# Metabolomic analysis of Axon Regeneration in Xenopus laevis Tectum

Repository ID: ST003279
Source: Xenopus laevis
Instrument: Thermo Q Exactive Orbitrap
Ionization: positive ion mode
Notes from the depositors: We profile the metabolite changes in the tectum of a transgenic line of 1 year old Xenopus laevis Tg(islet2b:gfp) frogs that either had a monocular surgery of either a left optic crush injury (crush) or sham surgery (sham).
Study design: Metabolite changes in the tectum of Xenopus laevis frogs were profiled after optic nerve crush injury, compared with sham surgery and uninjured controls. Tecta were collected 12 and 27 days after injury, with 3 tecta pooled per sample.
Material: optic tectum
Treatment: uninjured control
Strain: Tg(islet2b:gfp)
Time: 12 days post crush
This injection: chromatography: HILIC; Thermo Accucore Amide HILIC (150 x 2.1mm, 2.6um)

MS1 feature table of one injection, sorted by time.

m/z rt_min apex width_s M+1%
118.0651 4.83 7.2e4 24 -
224.1849 4.83 5.4e4 36 -
126.0912 4.83 5.0e4 24 -
252.1434 4.83 4.9e4 15 -
164.1065 4.83 3.6e4 26 -
96.0446 4.84 4.8e4 9 -
142.1223 4.84 4.7e4 24 -
160.1328 4.84 4.4e4 8 -
789.3560 4.86 9.6e4 17 -
87.7049 4.86 8.9e4 19 -
107.0605 4.86 6.8e4 16 -
105.0447 4.86 4.7e4 12 -
75.0558 4.86 4.2e4 9 -
168.0763 4.88 5.7e4 23 -
323.2295 4.88 5.6e4 12 -
131.1176 4.88 5.5e4 13 -
144.1015 4.88 5.1e4 7 -
258.1691 4.88 5.1e4 17 -
101.0711 4.90 3.6e5 203 -
77.0714 4.90 1.5e5 29 -
94.0528 4.90 1.0e5 15 -
108.0808 4.90 9.8e4 58 -
789.3877 4.90 8.3e4 14 -
112.0506 4.90 6.7e4 10 -
200.1638 4.90 6.5e4 23 -
328.1954 4.90 5.9e4 21 -
239.1481 4.90 5.4e4 25 -
128.1068 4.90 5.3e4 16 -
298.1850 4.90 5.0e4 22 -
83.0728 4.90 3.9e4 13 -
240.1433 4.91 4.1e5 14 11
122.0963 4.91 3.8e5 115 -
197.0002 4.91 3.2e5 5 -
69.0453 4.91 2.2e5 28 -
132.0805 4.91 1.4e5 14 -
190.1432 4.91 8.6e4 20 -
213.1520 4.91 7.3e4 18 -
223.1169 4.91 6.4e4 26 -
81.0464 4.91 5.9e4 21 -
282.1537 4.91 5.0e4 23 -
196.1253 4.91 4.7e4 14 -
104.0707 4.93 1.4e5 7 -
284.1694 4.93 1.4e5 24 -
238.0266 4.93 1.1e5 7 -
154.1222 4.93 4.7e4 12 -
89.0979 4.93 4.3e4 16 -
81.9882 4.95 4.8e5 5 -
256.1745 4.95 2.5e5 16 -
112.0757 4.95 9.9e4 85 -
286.2367 4.95 5.4e4 16 -
226.1278 4.95 4.3e4 13 -
322.2939 4.95 4.3e4 20 -
332.3300 4.97 5.1e5 4 -
245.1797 4.97 3.5e5 4 -
304.2989 4.97 3.4e5 4 -
298.3095 4.97 2.2e5 4 -
148.1135 4.97 2.0e5 4 -
313.1976 4.97 1.7e5 5 -
318.2913 4.97 1.3e5 6 -
121.0681 4.97 8.9e4 29 -
337.1453 4.97 5.5e4 8 -
90.1102 4.97 5.5e4 14 -
236.1122 4.97 4.2e4 18 -
173.1280 4.98 3.1e5 28 -
83.0564 4.98 1.9e5 6 -
83.0687 4.98 8.2e4 24 -
83.0690 4.98 7.2e4 20 -
87.7098 4.98 5.3e4 7 -
312.1641 4.98 3.6e4 13 -
96.0810 4.98 3.5e4 9 -
269.2142 4.98 3.3e4 7 -
138.1184 5.00 9.0e4 7 -
107.0896 5.00 4.3e4 15 -
152.1066 5.00 3.7e4 7 -
252.1797 5.00 3.5e4 9 -
178.1585 5.00 3.5e4 9 -
84.0578 5.02 4.8e5 12 -
81.9882 5.02 4.7e5 4 -
83.0623 5.02 3.9e5 4 13
83.0704 5.02 5.7e4 14 -
294.2265 5.02 5.0e4 24 -
158.1171 5.02 5.0e4 9 -
83.0617 5.04 3.5e5 9 -
238.1642 5.05 4.3e4 10 -
85.0400 5.07 6.5e4 13 -
332.3300 5.09 5.3e5 8 -
496.3381 5.09 4.9e5 9 -
112.8957 5.09 4.3e5 9 -
120.1018 5.09 3.8e5 10 -
253.2113 5.09 3.5e5 8 -
148.1328 5.09 3.4e5 8 -
289.1402 5.09 3.1e5 8 -
96.9220 5.09 2.6e5 10 -
134.1173 5.09 2.4e5 5 -
147.9767 5.09 2.2e5 8 -
806.5663 5.09 2.0e5 8 -
198.0593 5.09 2.0e5 9 -
245.1797 5.09 2.0e5 10 -
114.1107 5.09 1.8e5 8 -
114.8928 5.09 1.7e5 8 -
